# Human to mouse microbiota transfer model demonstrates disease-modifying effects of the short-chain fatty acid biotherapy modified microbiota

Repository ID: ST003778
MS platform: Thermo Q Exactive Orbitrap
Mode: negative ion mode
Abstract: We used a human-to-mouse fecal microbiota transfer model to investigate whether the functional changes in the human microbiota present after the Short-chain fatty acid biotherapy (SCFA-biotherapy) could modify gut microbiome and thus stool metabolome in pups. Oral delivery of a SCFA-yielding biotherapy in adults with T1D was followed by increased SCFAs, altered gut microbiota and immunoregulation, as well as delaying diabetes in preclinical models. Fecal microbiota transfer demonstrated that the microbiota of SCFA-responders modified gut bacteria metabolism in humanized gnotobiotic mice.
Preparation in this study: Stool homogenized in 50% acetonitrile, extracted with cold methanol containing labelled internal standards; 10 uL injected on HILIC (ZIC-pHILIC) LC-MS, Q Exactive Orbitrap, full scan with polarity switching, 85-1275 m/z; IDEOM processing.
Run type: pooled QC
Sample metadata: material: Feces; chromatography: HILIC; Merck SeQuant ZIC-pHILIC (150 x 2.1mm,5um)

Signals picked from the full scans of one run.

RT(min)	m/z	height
7.67	131.0711	2.6e5
7.67	199.0609	2.6e5
7.67	460.2158	2.6e5
7.67	625.3191	2.6e5
7.67	156.0664	2.5e5
7.67	164.0352	2.5e5
7.67	571.2875	2.5e5
7.67	261.1240	2.4e5
7.67	120.0453	2.4e5
7.67	213.1242	2.4e5
7.67	381.2028	2.2e5
7.67	115.0398	2.1e5
7.67	306.0759	2.1e5
7.67	433.2348	2.1e5
7.67	188.0928	2.0e5
7.67	254.1029	2.0e5
7.67	564.2439	1.9e5
7.67	496.2166	1.9e5
7.67	117.0555	1.9e5
7.67	210.0404	1.9e5
7.67	187.0975	1.7e5
7.67	125.0241	1.7e5
7.67	140.0716	1.6e5
7.67	170.0456	1.6e5
7.67	256.0823	1.6e5
7.67	127.0398	1.5e5
7.67	125.0354	1.5e5
7.67	88.2625	1.4e5
7.67	185.0453	1.3e5
7.67	154.0508	1.2e5
7.67	210.1133	1.2e5
7.67	301.1772	1.2e5
7.67	147.0295	1.0e5
7.67	160.0402	9.3e4
7.67	150.0558	8.8e4
7.69	198.0405	3.4e5
7.69	380.2565	3.2e5
7.69	135.0310	3.2e5
7.69	688.3291	2.9e5
7.69	665.3247	2.8e5
7.69	369.1879	2.6e5
7.69	226.0716	2.3e5
7.69	137.0354	2.3e5
7.69	346.1619	1.9e5
7.69	152.5345	1.8e5
7.69	343.6626	1.8e5
7.69	378.2406	1.7e5
7.69	147.0662	1.7e5
7.69	282.1338	1.5e5
7.69	99.0449	1.4e5
7.69	172.0616	1.4e5
7.69	344.0350	1.3e5
7.69	301.1307	1.3e5
7.69	124.0402	1.3e5
7.69	111.0197	1.1e5
7.69	126.0558	8.5e4
7.70	415.0225	1.6e5
7.70	514.6719	1.6e5
7.70	204.0275	8.1e4
7.72	844.5683	7.8e4
7.72	221.8003	7.0e4
7.73	138.0448	6.3e4
7.73	757.4200	5.3e4
7.75	790.5478	1.0e5
7.75	847.6548	7.1e4
7.75	154.9421	4.4e4
7.78	90.9711	2.3e5
7.78	766.5340	1.0e5
7.78	750.5435	8.1e4
7.78	371.2180	6.4e4
7.80	599.3056	7.5e4
7.80	85.0292	4.5e4
7.81	745.5574	8.6e4
7.81	228.2047	7.6e4
7.81	792.5411	6.5e4
7.83	742.5390	9.8e4
7.83	835.5289	7.2e4
7.83	812.5379	5.6e4
7.83	774.5337	4.7e4
7.84	277.1190	1.6e5
7.84	536.2351	6.0e4
7.84	209.0910	4.6e4
7.87	764.5156	6.8e4
7.92	499.1493	6.9e4
7.92	736.4884	6.0e4
7.92	504.2457	5.6e4
7.94	169.0980	3.2e5
7.94	122.0246	1.9e5
7.94	469.1390	8.2e4
7.94	842.5521	4.8e4
7.94	747.5145	4.4e4
7.95	718.5288	7.2e4
7.95	213.0120	5.8e4
7.95	806.5540	4.4e4
7.97	469.2770	8.5e4
7.97	177.0225	7.5e4
7.97	292.1917	5.3e4
7.98	861.5458	4.7e4
8.00	823.5825	5.5e4
8.00	261.0548	5.4e4
8.02	281.1252	1.3e5
8.02	462.1910	4.7e4
8.02	775.5440	4.6e4
8.05	90.9711	2.4e5
8.05	398.1822	8.2e4
8.05	374.0706	6.0e4
8.05	278.1144	4.9e4
8.08	330.1067	1.7e5
8.08	150.0558	6.0e4
8.09	352.0886	6.6e4
8.09	743.5418	5.5e4
8.11	586.3275	6.2e4
8.11	220.1784	4.8e4
8.11	870.5826	4.7e4
8.13	485.1334	7.7e4
8.13	289.1280	4.6e4
8.14	90.9711	3.1e5
8.14	438.2351	1.6e5
8.14	310.1300	6.8e4
8.14	300.0963	6.1e4
8.16	284.1612	7.9e4
8.17	697.3699	9.7e4
8.19	218.1225	8.7e4
8.20	255.0884	3.2e5
8.20	389.2034	1.1e5
8.20	252.0874	1.1e5
8.20	264.1168	9.3e4
8.20	529.2401	7.8e4
8.20	218.6140	6.6e4
8.20	198.0405	5.2e4
8.22	90.9711	2.5e5
8.22	635.3696	7.6e4
8.22	698.3722	4.9e4
8.27	380.1744	4.5e4
8.28	106.0408	4.0e5
8.28	495.2101	8.1e4
8.28	761.3558	5.5e4
8.30	182.0457	7.4e4
8.32	90.9711	2.9e5
8.32	405.1772	8.5e4
8.33	311.1307	5.0e4
8.38	714.5045	7.0e4
8.39	90.9711	2.7e5
8.39	142.0659	1.0e5
8.39	160.0249	9.5e4
8.39	200.0875	5.5e4
8.41	244.9055	1.7e5
8.41	290.0291	5.1e4
8.41	205.8321	4.7e4
8.43	186.0557	2.1e5
8.43	204.9129	2.1e5
8.44	623.2674	5.8e4
8.44	236.0593	5.3e4
8.46	401.1822	6.0e4
8.46	245.1293	5.7e4
8.50	101.9807	9.8e4
8.52	106.0408	2.5e5
8.54	424.2196	1.2e5
8.54	178.0507	6.2e4
8.55	469.2770	1.0e5
8.57	260.1037	1.3e5
8.65	385.1721	1.1e5
8.66	132.0123	1.5e5
8.66	218.1031	1.2e5
8.68	375.1877	1.2e5
8.68	138.9413	7.3e4
8.74	134.0470	1.0e5
8.76	164.0021	1.3e5
8.76	219.0441	1.1e5
8.77	135.0450	4.4e4
8.79	90.9712	3.5e5
8.79	312.0108	8.7e4
8.79	522.2674	6.5e4
8.82	537.9933	7.6e4
8.82	714.5035	6.3e4
8.82	326.1239	5.5e4
8.84	300.1350	3.6e5
8.84	195.0330	3.3e5
8.84	260.0929	1.1e5
8.84	344.1821	7.5e4
8.84	368.8694	5.1e4
8.85	304.0832	1.9e5
8.85	366.0574	1.2e5
8.85	326.0651	1.2e5
8.87	672.4356	1.1e5
8.87	742.4909	5.5e4
8.87	643.9568	4.9e4
8.88	213.1242	2.7e5
8.88	432.0290	1.1e5
8.88	472.0217	7.9e4
8.90	301.1388	6.5e4
8.95	499.2514	1.3e5
8.96	249.1223	5.6e4
8.99	180.9260	6.4e4
9.01	106.0409	1.9e5
9.01	381.1773	1.0e5
9.01	763.3622	8.4e4
9.03	357.6473	7.2e4
9.03	88.0402	5.5e4
9.04	359.1243	3.4e5
